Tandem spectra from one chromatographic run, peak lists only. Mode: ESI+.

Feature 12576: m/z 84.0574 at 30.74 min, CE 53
55.6611 <959> / 66.6443 <984> / 75.2670 <999>

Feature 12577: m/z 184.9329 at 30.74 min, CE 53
51.7429 <228> / 53.0638 <206> / 56.3111 <218> / 88.2274 <244> / 92.0024 <999> / 148.5284 <311> / 171.3498 <278>

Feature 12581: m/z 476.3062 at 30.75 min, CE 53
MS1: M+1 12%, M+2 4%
52.2637 <291> / 78.7781 <296> / 79.5490 <267> / 89.0594 <489> / 459.2768 <727> / 476.3036 <999>

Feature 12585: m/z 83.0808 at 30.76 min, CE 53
50.5763 <884> / 74.7643 <999> / 76.4917 <813>

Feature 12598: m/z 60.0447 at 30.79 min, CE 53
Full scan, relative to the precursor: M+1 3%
57.2152 <49> / 60.0447 <999>

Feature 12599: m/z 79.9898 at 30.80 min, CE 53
67.6389 <999> / 68.4835 <919>

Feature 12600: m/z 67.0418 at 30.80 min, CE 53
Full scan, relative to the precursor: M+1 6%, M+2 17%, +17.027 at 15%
63.6991 <999>

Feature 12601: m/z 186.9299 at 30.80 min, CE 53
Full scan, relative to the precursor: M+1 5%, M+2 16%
53.8052 <534> / 59.7205 <614> / 62.9291 <999> / 92.0038 <712> / 132.2244 <624> / 136.2122 <625> / 173.5566 <699>

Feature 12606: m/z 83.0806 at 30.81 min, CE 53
83.0603 <999>

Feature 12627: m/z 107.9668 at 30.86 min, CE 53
56.8461 <861> / 69.5080 <885> / 71.4876 <999> / 77.4275 <859> / 85.6855 <989>

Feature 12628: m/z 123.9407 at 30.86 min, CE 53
53.6459 <821> / 61.8022 <933> / 83.8446 <916> / 101.6399 <963> / 102.3305 <999>

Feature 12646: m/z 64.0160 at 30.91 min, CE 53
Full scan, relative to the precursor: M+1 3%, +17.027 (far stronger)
55.9521 <431> / 59.8287 <434> / 64.0187 <999>

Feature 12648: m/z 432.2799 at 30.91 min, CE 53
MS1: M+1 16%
54.9808 <148> / 65.8844 <177> / 76.0863 <176> / 89.0599 <511> / 92.0033 <324> / 144.9469 <169> / 150.0374 <170> / 224.8792 <170> / 255.2479 <184> / 260.9167 <218> / 415.2525 <941> / 432.2813 <999>

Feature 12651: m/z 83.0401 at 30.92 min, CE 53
60.8913 <391> / 74.0965 <999>

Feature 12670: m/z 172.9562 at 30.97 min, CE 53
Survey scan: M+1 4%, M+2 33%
55.7754 <817> / 68.8322 <922> / 73.6894 <890> / 94.7108 <999>

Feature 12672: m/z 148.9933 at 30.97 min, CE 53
50.3852 <704> / 51.1938 <734> / 53.9455 <761> / 57.6611 <809> / 86.0253 <859> / 97.8058 <999> / 105.6661 <871> / 120.2992 <849> / 130.8236 <848>

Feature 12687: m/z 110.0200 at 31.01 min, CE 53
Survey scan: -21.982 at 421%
50.7687 <449> / 53.7887 <432> / 62.3434 <486> / 69.0449 <610> / 92.0008 <999>

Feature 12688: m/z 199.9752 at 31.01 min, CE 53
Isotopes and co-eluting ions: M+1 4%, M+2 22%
55.9547 <315> / 62.9559 <390> / 67.9975 <350> / 92.0010 <999> / 92.0055 <413> / 109.9345 <466> / 110.0468 <527> / 117.1186 <412>

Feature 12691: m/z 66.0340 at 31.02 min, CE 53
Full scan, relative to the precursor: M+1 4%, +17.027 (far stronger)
55.5723 <45> / 62.3317 <44> / 66.0340 <999>

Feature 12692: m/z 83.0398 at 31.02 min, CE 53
51.4481 <999> / 53.7405 <983>

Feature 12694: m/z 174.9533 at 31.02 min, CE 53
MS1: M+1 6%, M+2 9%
63.8827 <956> / 73.0203 <999> / 147.8903 <870> / 164.1544 <999>

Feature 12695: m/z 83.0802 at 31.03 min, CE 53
55.9485 <314> / 58.2252 <334> / 74.0965 <999>

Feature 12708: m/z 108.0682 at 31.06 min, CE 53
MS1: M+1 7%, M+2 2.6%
61.9110 <852> / 66.0893 <813> / 81.0824 <999>

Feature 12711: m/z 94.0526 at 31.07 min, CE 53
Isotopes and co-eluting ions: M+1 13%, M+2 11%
52.0185 <999> / 61.5393 <486> / 94.0529 <797>

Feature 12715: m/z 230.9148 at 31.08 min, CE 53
62.8204 <660> / 71.4622 <704> / 71.9518 <780> / 72.5929 <795> / 160.5537 <999> / 171.1840 <933>

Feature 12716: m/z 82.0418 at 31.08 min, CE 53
54.0342 <999> / 55.0376 <951> / 56.0601 <541> / 57.1472 <660> / 57.6561 <633>

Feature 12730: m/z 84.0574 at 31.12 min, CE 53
56.0497 <999> / 72.9994 <756>

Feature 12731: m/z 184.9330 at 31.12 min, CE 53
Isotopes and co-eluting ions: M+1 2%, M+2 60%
51.7491 <269> / 69.1723 <315> / 92.0025 <999> / 122.3495 <370> / 160.6195 <300>

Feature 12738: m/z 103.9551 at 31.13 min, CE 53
58.0656 <562> / 60.0812 <999> / 72.0172 <319> / 92.0023 <783>

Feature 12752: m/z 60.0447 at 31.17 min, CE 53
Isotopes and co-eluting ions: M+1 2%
51.7582 <51> / 52.1290 <45> / 60.0447 <999>

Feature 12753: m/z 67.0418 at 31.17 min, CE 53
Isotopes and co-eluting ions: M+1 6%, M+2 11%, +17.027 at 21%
66.0340 <917> / 67.0293 <999> / 67.0376 <175>

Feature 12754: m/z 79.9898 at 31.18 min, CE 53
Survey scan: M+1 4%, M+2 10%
60.2732 <999> / 62.0256 <876> / 63.5879 <961>

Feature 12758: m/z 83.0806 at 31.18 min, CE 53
50.5166 <876> / 53.9967 <837> / 54.7715 <999> / 69.6533 <959>

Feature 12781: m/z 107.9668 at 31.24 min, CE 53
51.2035 <468> / 67.0419 <999>

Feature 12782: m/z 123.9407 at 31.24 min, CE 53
52.5220 <967> / 54.5008 <881> / 63.6196 <959> / 68.2508 <915> / 85.7225 <999>

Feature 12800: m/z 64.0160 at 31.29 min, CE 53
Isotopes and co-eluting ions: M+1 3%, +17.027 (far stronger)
52.4341 <506> / 52.5430 <652> / 54.2218 <582> / 60.7550 <593> / 64.0185 <999>

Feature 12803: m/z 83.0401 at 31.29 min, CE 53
59.7427 <328> / 59.7457 <345> / 69.5756 <330> / 70.9162 <338> / 74.0964 <999> / 79.5625 <334>

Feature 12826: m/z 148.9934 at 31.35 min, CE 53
58.8149 <724> / 71.4410 <822> / 75.7164 <827> / 87.5001 <744> / 92.0030 <999> / 129.0634 <914> / 145.6449 <854>

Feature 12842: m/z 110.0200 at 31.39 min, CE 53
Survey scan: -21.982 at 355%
91.7363 <875> / 92.0048 <999>

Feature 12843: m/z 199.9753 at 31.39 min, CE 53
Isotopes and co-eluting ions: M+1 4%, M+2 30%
51.1170 <780> / 59.7529 <717> / 63.1000 <809> / 69.0430 <937> / 69.9068 <999> / 114.6840 <794> / 121.2070 <907> / 179.4417 <983>

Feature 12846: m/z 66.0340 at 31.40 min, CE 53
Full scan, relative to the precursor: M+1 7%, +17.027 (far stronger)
52.3821 <49> / 53.8885 <40> / 59.1110 <47> / 59.9514 <45> / 66.0341 <999>

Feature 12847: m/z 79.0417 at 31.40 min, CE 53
52.0186 <999> / 52.1705 <80> / 56.6253 <73> / 62.0387 <69> / 63.2602 <67> / 64.4121 <74> / 69.8111 <68>

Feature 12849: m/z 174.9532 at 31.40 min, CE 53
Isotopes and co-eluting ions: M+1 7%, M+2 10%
57.1012 <912> / 82.1252 <863> / 84.4046 <921> / 86.7032 <881> / 97.2835 <946> / 102.5680 <999>

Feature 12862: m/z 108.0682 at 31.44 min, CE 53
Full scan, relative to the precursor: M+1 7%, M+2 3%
53.2869 <999> / 57.3650 <778>

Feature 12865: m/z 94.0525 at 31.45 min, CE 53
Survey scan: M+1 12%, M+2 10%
52.0186 <999> / 60.0528 <528> / 60.9424 <497> / 67.0419 <536> / 92.0031 <589>

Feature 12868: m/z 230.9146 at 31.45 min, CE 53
52.2477 <627> / 61.8048 <599> / 78.0261 <644> / 80.6409 <666> / 92.0014 <999> / 117.3324 <695>

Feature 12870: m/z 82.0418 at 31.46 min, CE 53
50.3482 <364> / 52.8183 <408> / 55.0377 <999> / 67.0601 <420> / 77.3628 <411>

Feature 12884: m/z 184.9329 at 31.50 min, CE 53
67.5749 <998> / 91.4142 <888> / 91.9998 <999> / 125.4557 <972> / 135.6286 <970>

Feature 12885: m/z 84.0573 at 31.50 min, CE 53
56.0499 <758> / 84.0556 <999>

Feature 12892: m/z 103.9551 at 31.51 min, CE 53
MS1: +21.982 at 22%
58.0653 <316> / 60.0810 <999> / 92.0022 <608>

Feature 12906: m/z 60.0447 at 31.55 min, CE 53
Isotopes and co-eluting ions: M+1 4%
55.3107 <45> / 58.3142 <60> / 60.0447 <999>

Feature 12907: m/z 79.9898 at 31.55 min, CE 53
54.4734 <999> / 59.7309 <979>

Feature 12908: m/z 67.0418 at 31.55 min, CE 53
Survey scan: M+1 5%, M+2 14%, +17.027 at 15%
50.8646 <999>

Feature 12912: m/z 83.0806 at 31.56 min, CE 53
50.4131 <521> / 55.4754 <574> / 74.0966 <999>

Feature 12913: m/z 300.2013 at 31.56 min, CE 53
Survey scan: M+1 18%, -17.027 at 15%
89.0597 <575> / 92.0014 <449> / 96.1128 <287> / 176.9203 <332> / 191.9666 <277> / 221.1327 <281> / 248.9467 <312> / 283.1751 <999>

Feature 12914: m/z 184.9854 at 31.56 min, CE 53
92.0030 <999> / 100.9339 <833> / 102.1374 <695> / 105.8561 <745> / 116.9324 <889> / 147.1718 <808> / 167.1803 <747>

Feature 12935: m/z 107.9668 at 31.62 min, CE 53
52.4575 <568> / 72.4284 <694> / 79.4268 <697> / 92.0010 <999> / 93.0585 <756>

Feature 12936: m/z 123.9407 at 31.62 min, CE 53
52.9084 <551> / 92.0035 <999>

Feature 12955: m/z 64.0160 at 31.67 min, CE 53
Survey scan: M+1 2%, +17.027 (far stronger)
61.2273 <360> / 61.4727 <418> / 64.0184 <999>

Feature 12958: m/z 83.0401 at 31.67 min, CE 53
60.8787 <408> / 74.0965 <999> / 76.7302 <437> / 77.5957 <437>

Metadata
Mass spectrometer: Thermo Q Exactive Orbitrap
Run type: blank
Dataset: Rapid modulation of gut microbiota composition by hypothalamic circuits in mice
